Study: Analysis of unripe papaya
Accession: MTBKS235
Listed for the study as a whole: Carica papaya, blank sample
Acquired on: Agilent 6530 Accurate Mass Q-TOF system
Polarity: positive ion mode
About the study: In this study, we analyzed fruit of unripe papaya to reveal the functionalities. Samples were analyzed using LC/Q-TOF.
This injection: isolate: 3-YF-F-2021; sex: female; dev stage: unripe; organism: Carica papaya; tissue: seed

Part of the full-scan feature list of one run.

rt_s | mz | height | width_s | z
1686 | 522.341 | 1.5e3 | 4 | -
1689 | 172.095 | 1.3e3 | 1 | -
1691 | 171.145 | 1.3e3 | 9 | -
1692 | 117.090 | 1.1e3 | 20 | -
1693 | 270.169 | 1.2e3 | 5 | -
1695 | 223.987 | 1.5e3 | 3 | -
1697 | 171.146 | 1.4e3 | 2 | -
1700 | 185.114 | 1.2e3 | 4 | -
1700 | 182.964 | 1.2e3 | 3 | -
1701 | 228.194 | 1.4e3 | 9 | -
1701 | 59.050 | 1.2e3 | 3 | -
1701 | 223.986 | 1.5e3 | 2 | -
1702 | 270.170 | 1.2e3 | 9 | -
1702 | 199.166 | 1.2e3 | 6 | -
1705 | 343.331 | 1.2e3 | 3 | -
1705 | 261.109 | 3.2e3 | 7 | -
1705 | 111.010 | 1.5e3 | 31 | -
1706 | 168.049 | 2.3e3 | 59 | -
1707 | 922.009 | 1.2e3 | 11 | -
1707 | 343.335 | 1.1e3 | 2 | -
1707 | 446.257 | 3.1e3 | 2 | -
1707 | 433.242 | 1.7e3 | 3 | -
1707 | 223.990 | 1.5e3 | 8 | -
1708 | 446.251 | 2.5e3 | 3 | -
1709 | 228.192 | 1.2e3 | 1 | -
1709 | 59.052 | 1.2e3 | 4 | -
1709 | 473.267 | 1.2e3 | 4 | 1
1709 | 416.212 | 2.0e3 | 3 | -
1709 | 112.006 | 1.4e3 | 29 | -
1710 | 228.197 | 1.2e3 | 1 | -
1711 | 223.988 | 1.6e3 | 4 | -
1713 | 111.010 | 1.7e3 | 11 | -
1714 | 258.277 | 2.4e3 | 6 | -
1717 | 129.126 | 1.7e3 | 7 | -
1718 | 228.194 | 1.8e3 | 28 | -
1718 | 117.089 | 1.3e3 | 2 | -
1718 | 301.131 | 1.5e3 | 5 | -
1722 | 112.008 | 1.2e3 | 1 | -
1725 | 415.208 | 2.6e3 | 6 | 1
1727 | 223.987 | 1.2e3 | 11 | -
